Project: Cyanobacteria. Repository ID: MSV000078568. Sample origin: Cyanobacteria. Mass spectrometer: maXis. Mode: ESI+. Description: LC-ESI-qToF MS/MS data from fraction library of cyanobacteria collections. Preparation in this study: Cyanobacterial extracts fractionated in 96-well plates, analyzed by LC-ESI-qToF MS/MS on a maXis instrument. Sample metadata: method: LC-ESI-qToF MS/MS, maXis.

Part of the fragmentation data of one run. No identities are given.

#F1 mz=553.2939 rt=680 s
551.3513:91;550.6230:23;
499.2882:10;498.2806:36;
497.2771:100;466.2453:6;
441.2210:12;385.1450:7;
254.2942:9;242.9299:6;
222.0230:7;200.9528:7;
186.0995:7;171.0587:6;
158.9691:7;137.1075:8;
122.0959:7;108.0779:6

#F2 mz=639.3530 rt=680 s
636.4468:42;621.3802:40;
570.3217:76;569.3267:86;
401.9405:38;391.2420:39;
366.9621:50;352.8019:42;
339.2208:39;313.2984:42;
301.1567:39;296.3412:36;
283.2670:100;280.8288:39;
252.8777:33;227.9541:61;
226.9566:61;122.0933:36

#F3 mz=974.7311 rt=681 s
906.8693:10;876.3391:10;
873.3313:10;838.8358:15;
804.8281:10;787.8405:10;
767.8876:14;702.8679:21;
634.8839:11;522.3083:10;
438.4950:11;430.9122:22;
364.7468:11;362.9304:44;
294.9344:14;265.9628:16;
226.9489:100;158.9648:10

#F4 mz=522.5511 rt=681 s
520.5841:35;520.4883:34;
519.1930:26;481.5227:59;
480.5118:100;455.3124:42;
442.3064:37;440.1160:24;
423.3413:29;388.8445:33;
385.2309:27;379.2412:26;
320.8658:32;311.1464:23;
252.8828:26;218.9204:26;
216.9215:25;184.8867:24

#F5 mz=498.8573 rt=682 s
497.2780:12;496.8301:10;
496.5671:10;496.2618:8;
495.5681:25;462.2615:8;
455.3100:20;453.4874:10;
452.4835:24;362.9251:29;
316.9202:9;303.9199:8;
294.9402:14;227.9595:10;
226.9534:100;184.8871:12;
159.9648:8;158.9627:9

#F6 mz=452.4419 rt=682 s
450.5016:44;449.2793:51;
435.2130:63;432.4814:60;
432.4442:76;393.2216:60;
317.9378:74;256.2672:65;
242.9802:51;228.2290:100;
226.9493:51;210.1046:60;
182.8915:62;175.0094:74;
166.1523:63;157.0684:54;
121.0668:62;102.0974:81

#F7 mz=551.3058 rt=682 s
549.3754:60;549.3007:39;
548.8727:33;548.1782:42;
498.2869:38;497.2798:100;
481.2648:83;467.2596:33;
441.3116:35;424.2357:32;
413.3055:35;311.2631:35;
266.2827:34;256.2599:37;
252.8847:37;214.1187:36;
186.0838:33;184.2072:40

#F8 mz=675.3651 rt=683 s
673.4420:64;672.7186:60;
672.3892:47;584.2946:45;
470.9233:53;469.9199:38;
430.9188:60;362.9184:41;
352.8994:43;265.9620:100;
257.1075:42;226.9513:81;
200.9555:42;197.9704:38;
184.8935:45;158.9644:81;
129.9881:39;107.0852:41

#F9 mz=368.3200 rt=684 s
338.3666:9;327.3468:12;
326.3411:57;325.3274:14;
309.3286:11;307.1778:10;
302.1793:13;297.8740:10;
282.3140:100;252.8773:18;
243.0535:9;241.0332:12;
219.1173:9;172.0959:12;
164.9889:11;164.1082:11;
144.1033:10;109.1042:14

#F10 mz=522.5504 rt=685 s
520.5786:70;519.5729:31;
519.3275:56;481.5156:48;
480.5080:80;455.3147:100;
388.9654:31;388.8429:70;
331.1646:38;327.2110:31;
320.8616:54;300.0417:31;
298.3722:35;270.3365:30;
256.2746:41;254.2874:32;
209.1067:35;184.8870:45

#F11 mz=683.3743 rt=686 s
681.3935:86;669.2786:99;
668.2618:62;667.2681:60;
621.2092:80;613.3421:90;
595.2191:66;594.2361:48;
593.2373:66;520.1622:51;
508.1835:55;475.1837:51;
447.8988:59;438.1380:48;
362.9299:66;342.1031:50;
226.9483:100;149.1368:46

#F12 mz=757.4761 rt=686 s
755.5385:49;755.4578:100;
696.4818:31;694.8651:29;
692.8218:27;654.3057:27;
624.8407:38;619.4501:25;
589.1367:28;498.8979:27;
430.9305:27;349.2253:29;
325.0615:25;273.1870:38;
226.9512:43;213.1546:29;
197.9751:25;158.9666:28

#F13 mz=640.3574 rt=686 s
637.4230:50;622.6061:48;
609.5543:50;576.0620:42;
571.3125:47;569.3190:100;
404.9107:41;401.9289:43;
379.9182:57;369.7913:45;
284.2600:63;265.9662:43;
252.1559:40;226.9498:80;
216.0992:41;171.0600:43;
142.0560:40;129.9831:40

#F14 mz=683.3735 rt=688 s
681.4068:47;649.0899:29;
621.2242:65;619.4120:47;
614.3441:67;613.3416:47;
602.3009:32;599.2182:31;
575.2709:29;529.0517:36;
326.0713:44;317.0537:29;
270.9949:35;232.9810:30;
226.9474:100;223.0352:32;
217.0838:34;109.1043:28

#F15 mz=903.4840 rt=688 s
900.1213:12;890.5165:11;
776.8024:11;770.8555:23;
702.8522:16;634.8764:13;
566.8898:13;561.3047:11;
498.8950:11;430.9068:22;
399.2215:11;363.9358:12;
362.9240:23;350.9412:17;
294.9291:13;227.9584:15;
226.9511:100;158.9611:20

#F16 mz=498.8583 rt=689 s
497.3275:6;497.2847:7;
497.2477:7;496.5651:7;
495.5701:14;455.3153:10;
453.4847:5;452.4779:6;
430.9185:5;388.8516:5;
362.9271:18;320.8668:6;
294.9393:7;227.9586:5;
226.9518:100;175.0131:5;
158.9647:7;90.9754:5

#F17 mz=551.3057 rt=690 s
549.4072:17;548.8340:16;
548.5845:18;540.3454:17;
497.2741:17;485.2893:25;
482.2640:16;481.2610:100;
475.2072:18;469.9293:19;
336.6821:16;271.1460:16;
265.9672:17;256.2657:19;
252.8746:16;158.9627:16;
142.0565:16;90.9268:19

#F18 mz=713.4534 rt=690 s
711.4271:100;665.4849:43;
658.3511:41;637.8939:48;
602.8683:48;477.3657:43;
430.9066:79;378.9102:44;
362.9477:55;313.1859:40;
311.8806:43;306.9066:44;
301.9206:39;265.9619:47;
232.1224:50;227.9607:54;
227.2157:44;226.9492:58

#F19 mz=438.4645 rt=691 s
436.3759:47;436.2192:71;
435.3646:51;435.2278:100;
433.8710:43;373.1094:49;
304.9753:43;300.9663:65;
273.0657:62;242.8891:47;
242.2796:73;232.9838:49;
231.0891:67;214.2633:69;
189.0957:66;179.1396:47;
165.0132:50;149.0252:43

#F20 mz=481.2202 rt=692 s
479.2776:35;479.1881:33;
478.2824:34;441.3811:27;
441.2931:100;343.9833:27;
315.1957:27;307.1883:29;
284.3409:26;257.3111:31;
228.2312:54;226.9527:26;
200.0979:29;184.1145:29;
156.1611:32;155.1456:27;
133.0872:30;107.9660:29

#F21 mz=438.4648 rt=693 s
384.2152:85;381.1242:100;
371.1605:77;364.1875:68;
360.8607:75;349.1958:81;
299.0738:83;298.0250:89;
275.1479:79;273.0557:94;
266.0541:87;231.1011:72;
226.1154:74;217.0952:81;
214.2475:92;149.0178:72;
141.1207:72;129.9832:74

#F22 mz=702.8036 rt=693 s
701.2758:15;654.4844:9;
639.3958:9;634.8860:12;
594.3703:9;586.3486:9;
537.9202:11;501.1722:15;
498.9013:42;430.9123:75;
362.9245:32;311.0825:11;
294.9436:30;272.0766:9;
253.2032:9;226.9506:100;
158.9632:42;151.1486:9

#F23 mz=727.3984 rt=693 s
725.4411:35;723.4498:40;
687.4277:28;686.4383:36;
685.4338:89;678.9425:27;
657.3444:27;655.5744:29;
623.3349:30;524.8209:29;
463.2565:29;457.2964:27;
392.9040:28;345.1505:31;
226.9481:100;207.1343:29;
158.9651:52;129.9855:37

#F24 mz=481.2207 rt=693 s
479.3388:40;478.7828:51;
478.2822:44;451.8570:44;
446.2819:39;443.2991:51;
442.2994:100;441.2939:68;
331.1809:52;312.0836:58;
311.2580:38;280.2882:49;
276.1920:60;257.2695:43;
253.1873:40;245.2674:40;
238.2498:38;218.9228:40

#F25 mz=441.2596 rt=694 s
439.5050:100;439.3646:7;
439.2794:8;439.2340:17;
438.7850:7;438.5016:80;
438.2409:28;438.1849:7;
434.4272:7;370.2197:7;
359.9093:8;358.9774:7;
275.1110:14;265.9734:9;
261.1821:6;243.2866:8;
189.0347:7;183.2140:9

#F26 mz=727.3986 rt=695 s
725.2649:30;685.4242:81;
658.3759:39;657.3633:56;
603.9725:37;588.5635:38;
524.8345:100;504.9403:31;
441.3106:32;383.3231:34;
369.0464:32;332.2271:35;
311.2936:30;299.1466:39;
270.8934:40;252.8752:75;
226.9481:68;120.0874:30

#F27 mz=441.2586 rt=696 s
439.5041:68;439.3516:6;
439.2742:6;439.2358:14;
438.5031:100;438.2403:18;
406.2148:6;371.1596:9;
275.1100:6;269.8728:6;
246.0791:6;243.2838:9;
242.2915:7;225.8678:7;
214.2522:6;198.0655:6;
191.1394:7;189.0869:6

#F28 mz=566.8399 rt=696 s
565.3355:18;564.6609:12;
564.4891:12;522.5458:16;
498.8935:18;479.5466:12;
430.9918:13;430.9157:39;
362.9273:79;360.9034:12;
333.8690:11;296.9482:12;
294.9391:24;257.1171:11;
256.2690:15;226.9508:100;
224.2378:12;158.9614:56

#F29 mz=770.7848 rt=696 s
768.5574:10;725.6000:10;
702.8610:12;699.5656:10;
636.8857:12;634.8785:33;
566.8951:44;544.4326:10;
498.9002:51;431.9230:12;
430.9211:17;362.9253:24;
293.8835:12;283.3057:11;
265.9663:11;257.0309:10;
226.9523:100;158.9633:28

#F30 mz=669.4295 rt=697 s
667.4009:100;622.4775:11;
585.4207:10;453.0987:10;
430.9153:27;401.9359:14;
401.2764:11;362.9264:32;
311.2968:21;282.2749:12;
265.9598:30;239.1268:10;
226.9548:39;165.0200:11;
158.9868:12;158.9626:11;
132.1022:11;129.9908:17

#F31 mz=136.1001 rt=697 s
134.0956:11;122.0932:21;
121.1125:18;121.0883:100;
120.0788:24;107.0769:29;
106.0650:44;89.0372:20;
72.9218:18;52.0338:20

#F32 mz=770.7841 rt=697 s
767.6579:17;702.8572:26;
634.8741:18;613.3307:12;
592.9269:14;587.2661:12;
566.8862:21;498.9023:65;
431.9065:12;430.9151:36;
362.9218:21;326.9383:13;
294.9590:12;265.9597:30;
227.9512:19;226.9521:100;
158.9642:33;108.0834:15

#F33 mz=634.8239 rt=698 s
597.4956:12;569.3207:12;
519.2522:13;498.9035:17;
431.9124:23;430.9147:67;
428.9202:10;362.9276:73;
330.8034:10;294.9380:23;
290.8685:10;226.9505:100;
189.1580:10;159.9719:11;
158.9622:56;158.0197:11;
129.9871:11;107.0860:12

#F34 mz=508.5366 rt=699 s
506.5618:63;505.2669:49;
471.7963:59;443.3113:48;
441.2960:100;438.2475:47;
437.2294:87;371.2556:50;
337.9830:51;318.7961:48;
304.9675:70;277.2320:58;
271.3194:47;232.1283:62;
228.2365:48;226.9506:49;
198.2306:57;189.0238:52

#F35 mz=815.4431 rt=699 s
813.6752:83;812.7965:43;
762.5640:41;746.4332:51;
667.3782:46;542.9332:40;
498.8948:40;495.3275:45;
473.3994:42;417.1525:52;
362.9301:59;324.8723:43;
291.1897:78;227.9570:43;
226.9476:100;218.9232:49;
158.9643:40;135.0020:51

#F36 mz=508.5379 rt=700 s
505.8442:42;475.3023:41;
474.8122:54;469.3259:68;
442.3040:67;441.2945:94;
438.2534:76;437.2499:100;
362.2010:41;324.3632:41;
306.9012:56;304.9745:84;
285.8165:48;260.1155:69;
254.2879:48;243.1205:64;
235.9613:47;215.0918:40

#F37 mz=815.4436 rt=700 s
813.6620:51;813.6048:24;
617.3735:24;589.1819:23;
585.4491:27;567.9062:25;
456.8337:23;307.9741:25;
294.9383:23;292.1867:28;
291.1943:25;265.9622:23;
226.9516:100;209.0380:26;
200.9502:37;150.1238:47;
135.0830:28;108.0841:24

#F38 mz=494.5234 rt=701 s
492.2670:11;491.2982:21;
463.7755:12;463.2657:10;
456.3113:16;455.3105:21;
409.1573:11;363.8121:12;
362.9207:20;356.9328:11;
347.2911:10;274.8083:10;
242.2865:11;226.9511:100;
197.1839:10;165.0121:12;
159.9717:9;158.9656:12

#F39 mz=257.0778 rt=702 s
255.1913:100;255.1293:88;
223.0797:100;214.0713:75;
189.1660:80;189.0839:78;
132.9840:98

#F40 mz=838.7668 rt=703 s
835.6302:13;771.4808:26;
770.8499:11;703.8645:11;
702.8596:38;634.8680:28;
585.4465:13;567.8862:22;
566.8848:32;498.9053:22;
430.9133:36;406.0291:11;
362.9239:35;294.9355:16;
265.9644:14;226.9504:100;
158.9640:17;129.9923:13

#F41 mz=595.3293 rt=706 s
592.4105:21;563.3562:16;
553.4386:24;548.4592:20;
526.3022:42;525.2879:100;
521.5930:18;509.2963:16;
456.8324:31;430.9099:22;
362.9205:29;325.1800:18;
320.8558:18;287.1428:16;
255.0620:16;226.9510:58;
199.0915:15;142.0607:16

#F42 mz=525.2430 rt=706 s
523.5989:51;523.2926:47;
522.5909:100;522.3523:23;
521.5612:15;518.3484:17;
490.3044:15;484.9858:15;
483.3291:18;395.2029:15;
388.8508:17;350.2041:18;
323.0197:22;321.8690:15;
320.8536:16;270.2773:15;
261.1364:19;256.9725:16

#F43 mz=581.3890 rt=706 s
579.4884:56;579.3490:100;
546.8293:28;541.4243:27;
492.5556:38;448.3398:32;
447.9024:43;399.1927:27;
330.2524:38;329.2369:33;
310.3027:36;282.3105:26;
261.0721:26;255.2941:25;
242.9416:31;235.2215:31;
226.9469:49;107.9689:31

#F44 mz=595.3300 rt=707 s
593.3595:27;562.8622:19;
540.5945:23;530.8022:23;
526.2867:49;525.2884:90;
511.8193:29;456.8339:19;
392.9563:19;362.9261:61;
320.8647:27;294.9390:24;
276.1530:20;269.3237:18;
265.9606:20;252.8749:22;
226.9507:100;184.8901:19

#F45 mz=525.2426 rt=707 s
523.5988:21;522.7589:18;
522.5954:100;522.3040:31;
506.4444:21;494.3716:21;
441.9509:16;378.2247:17;
318.8745:21;282.3216:20;
261.1662:16;255.3045:16;
254.2859:17;253.0550:17;
236.1418:19;226.9569:31;
184.8920:26;120.9855:18

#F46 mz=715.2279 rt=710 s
713.4653:12;711.4250:29;
669.2430:19;641.2501:14;
630.2349:26;629.2328:17;
628.2372:56;627.2366:100;
609.2412:17;599.2440:17;
583.2393:64;540.2045:12;
539.1964:19;538.2112:23;
537.2022:62;535.1852:12;
501.2318:18;430.9103:17

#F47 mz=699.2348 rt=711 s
697.4422:12;697.3985:15;
654.2646:11;653.2488:20;
623.2225:17;621.2266:13;
593.2326:36;566.8844:37;
498.8998:33;430.9117:85;
362.9773:11;362.9209:25;
281.2287:10;270.9619:10;
226.9504:100;193.1278:13;
158.9644:36;122.0954:10

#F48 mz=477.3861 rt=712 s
475.2908:78;474.3478:46;
442.7325:53;441.2682:46;
412.1352:57;348.0923:52;
342.1108:56;333.1050:47;
307.1987:53;303.2908:47;
270.9695:100;243.9416:57;
209.8729:55;187.0614:53;
166.0771:67;141.1255:48;
135.0088:51;127.1469:57

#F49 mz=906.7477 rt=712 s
904.5567:30;903.5627:35;
838.8306:12;771.8325:16;
702.8553:28;635.8815:15;
634.8757:26;566.8932:17;
498.9002:17;494.5607:13;
430.9118:20;362.9286:57;
265.9630:21;227.9555:16;
226.9511:100;218.9200:10;
173.0161:10;158.9605:23

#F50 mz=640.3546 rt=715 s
638.6674:49;638.2178:52;
620.6807:53;569.3024:82;
530.9989:45;497.3180:43;
429.2125:52;370.2133:54;
362.9258:44;324.0012:45;
314.9701:44;311.2305:51;
284.2698:72;283.2617:100;
266.9739:47;229.0851:49;
226.9506:80;122.0936:44

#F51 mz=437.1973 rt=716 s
435.2968:77;435.2015:57;
434.4273:67;434.3103:59;
434.2139:61;434.1453:71;
371.1713:97;369.1823:60;
347.1134:100;320.8709:56;
261.9610:53;233.9754:63;
232.9689:54;214.2520:61;
199.0917:61;184.8879:56;
141.0667:57;135.0020:63

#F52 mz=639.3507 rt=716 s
637.1697:47;569.3168:100;
541.4736:42;521.5762:42;
498.9095:43;458.9542:39;
439.1812:38;431.9337:41;
430.9111:38;296.3412:38;
285.2783:39;283.2612:64;
265.9650:55;226.9502:75;
197.9757:38;183.1682:42;
159.9693:41;158.9610:66

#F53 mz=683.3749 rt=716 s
681.5891:59;681.4144:39;
647.0181:35;622.4515:36;
613.3353:44;457.2803:41;
343.1391:35;315.1326:36;
305.9727:37;265.1442:44;
248.2063:37;243.9389:35;
226.9520:100;214.0720:41;
209.1876:59;206.1220:41;
183.0982:38;129.9880:50

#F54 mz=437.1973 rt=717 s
435.2195:95;401.4121:75;
371.1526:75;369.1731:74;
369.0851:75;329.0938:77;
323.1211:75;321.1459:74;
302.9798:81;301.0086:84;
298.9784:74;265.9576:67;
252.0495:75;232.9844:95;
231.9861:100;231.0958:68;
226.9458:84;158.1874:82

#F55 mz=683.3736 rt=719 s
683.3674:56;681.4162:58;
681.2127:62;680.9063:50;
656.9531:60;619.4329:47;
613.3475:78;597.3355:58;
572.4592:46;521.5724:52;
514.9670:56;430.9135:90;
378.8949:52;362.9351:51;
243.9237:60;227.9588:59;
226.9549:100;95.0874:46

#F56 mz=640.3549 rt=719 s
638.4020:48;637.5148:42;
637.4025:69;637.3556:41;
607.8482:41;570.3134:45;
569.3153:70;476.2274:40;
472.8936:41;430.2734:40;
429.2008:42;311.2977:66;
302.2667:37;265.9659:66;
255.2303:53;226.9550:100;
159.9720:40;122.0952:37

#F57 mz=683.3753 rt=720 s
681.7944:58;681.4008:60;
679.4816:61;679.3854:52;
615.3237:64;613.3521:58;
498.9023:51;486.1540:62;
440.9852:66;430.9051:61;
425.2806:66;362.9321:64;
341.0121:70;251.0300:52;
226.9533:100;199.0273:65;
177.1215:65;136.1074:52

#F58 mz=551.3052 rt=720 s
549.3660:71;548.5474:43;
508.5569:57;503.2367:46;
492.5726:36;483.9188:41;
482.2519:41;481.2614:100;
435.8683:35;331.1873:32;
299.3674:32;299.1366:34;
282.9507:40;282.3173:57;
265.1695:32;207.0956:32;
199.0891:36;173.0741:32

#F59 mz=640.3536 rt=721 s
619.0811:55;591.3098:42;
571.3107:83;569.3089:100;
515.3553:45;506.9597:44;
441.2234:49;401.9290:46;
333.9527:55;300.9743:42;
265.9603:42;226.9494:54;
214.1153:44;209.0439:41;
196.1489:44;158.9629:46;
122.1000:48;90.9761:51

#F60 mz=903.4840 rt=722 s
838.8269:11;771.8652:11;
770.8559:14;702.8725:13;
634.8712:26;625.4159:10;
566.8922:23;498.9020:10;
457.9410:10;430.9215:9;
401.9508:10;363.9193:9;
362.9265:30;294.9405:19;
265.9579:12;226.9513:100;
201.1161:9;158.9649:27

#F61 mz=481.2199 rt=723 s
479.2695:25;478.7802:21;
478.3187:16;478.2767:19;
445.4431:16;443.3204:20;
442.3024:28;442.1438:21;
441.2953:100;427.1749:17;
345.1406:21;343.2097:20;
270.3079:16;244.9287:16;
231.0989:16;228.2730:17;
226.9493:16;200.0985:16

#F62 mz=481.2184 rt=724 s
479.2513:54;479.2012:50;
479.1577:48;478.2879:76;
476.5215:32;449.4408:34;
445.9753:35;442.2979:68;
441.2960:100;382.2325:35;
289.1903:38;265.9861:30;
265.9568:60;262.1475:31;
256.3129:32;227.9417:33;
185.0419:34;119.0840:32

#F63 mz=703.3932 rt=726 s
701.3932:17;634.8909:12;
591.3764:10;570.3796:11;
566.8820:9;499.9008:17;
498.9041:34;469.9187:9;
430.9144:100;403.3157:10;
362.9268:43;328.9093:8;
294.9361:15;265.9641:10;
226.9513:87;159.9718:10;
158.9643:39;119.0885:10

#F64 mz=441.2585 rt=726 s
439.5027:45;439.3398:26;
439.2442:33;438.7810:29;
438.5007:100;438.2406:94;
425.9700:36;397.2202:25;
384.3643:29;371.2327:26;
371.1621:24;320.2617:24;
315.1609:24;299.1605:24;
286.3079:29;273.0662:35;
243.1284:31;167.1074:31

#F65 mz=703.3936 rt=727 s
701.5423:10;701.3765:22;
700.9457:9;616.6082:8;
566.8834:10;498.9007:29;
480.2662:11;431.9225:9;
430.9151:85;362.9241:30;
258.0978:11;227.9534:15;
226.9518:100;160.0352:10;
158.9640:66;150.1233:8;
132.9843:11;129.9909:8

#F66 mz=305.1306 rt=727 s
303.1452:89;303.1087:100;
291.1404:36;261.1440:35;
236.9838:40;191.0267:34

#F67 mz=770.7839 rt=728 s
766.5681:6;703.4464:15;
702.8580:8;702.4112:9;
634.8778:17;566.8926:12;
499.9107:6;498.9009:20;
495.8068:7;494.5695:7;
494.3013:7;430.9085:25;
362.9298:25;294.9421:8;
226.9514:100;223.1278:6;
158.9632:16;151.1590:6

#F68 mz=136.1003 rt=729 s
132.8370:14;122.0894:24;
121.0875:100;120.0839:18;
107.0774:28;106.0638:14;
47.0759:12

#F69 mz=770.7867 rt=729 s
767.7062:8;767.6406:10;
766.5193:9;703.5062:11;
634.8698:30;567.9144:9;
566.8853:34;498.9011:58;
430.9150:43;371.1859:9;
362.9281:41;325.0582:8;
294.9370:15;282.8863:10;
271.9847:8;226.9493:100;
158.9617:17;108.0785:8

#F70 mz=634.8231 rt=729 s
570.3311:12;569.3054:32;
497.2994:9;459.2902:9;
433.2741:10;430.9125:67;
401.9349:8;364.9398:9;
362.9252:33;331.1247:8;
309.1130:8;294.9403:13;
283.2597:8;283.1675:8;
226.9513:100;218.2344:8;
158.9616:47;124.0956:9

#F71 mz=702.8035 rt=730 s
700.4049:8;634.8724:16;
592.3879:8;566.9714:6;
566.8859:25;500.8963:7;
498.9030:36;480.2491:8;
431.9118:10;430.9138:90;
401.9387:6;396.4228:6;
362.9243:36;294.9345:9;
226.9498:100;159.9716:9;
158.9651:11;90.8678:6

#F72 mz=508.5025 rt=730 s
506.5049:41;506.4523:36;
506.3072:44;469.3343:37;
451.3075:35;441.2999:55;
437.2357:100;330.8135:36;
304.9671:58;304.8906:36;
284.2919:70;271.3163:35;
265.9666:73;257.2615:44;
256.2673:78;240.1120:44;
215.0885:37;206.2218:34

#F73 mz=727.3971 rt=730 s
725.6248:82;725.4262:57;
724.9979:44;723.5557:44;
685.4489:100;657.3766:53;
641.5013:41;590.2538:54;
558.5352:43;545.8206:41;
498.9006:44;462.8971:53;
456.8372:43;406.8718:41;
324.8969:48;320.8693:41;
226.9519:73;133.0688:51

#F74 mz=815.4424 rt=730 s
813.6488:32;813.5145:36;
751.5353:28;683.4327:27;
626.9376:26;584.2883:28;
583.8843:36;527.3452:28;
447.8980:37;362.9267:36;
291.1888:43;253.8846:27;
236.9922:32;226.9519:100;
200.9574:31;158.9664:47;
153.0582:30;149.1200:33
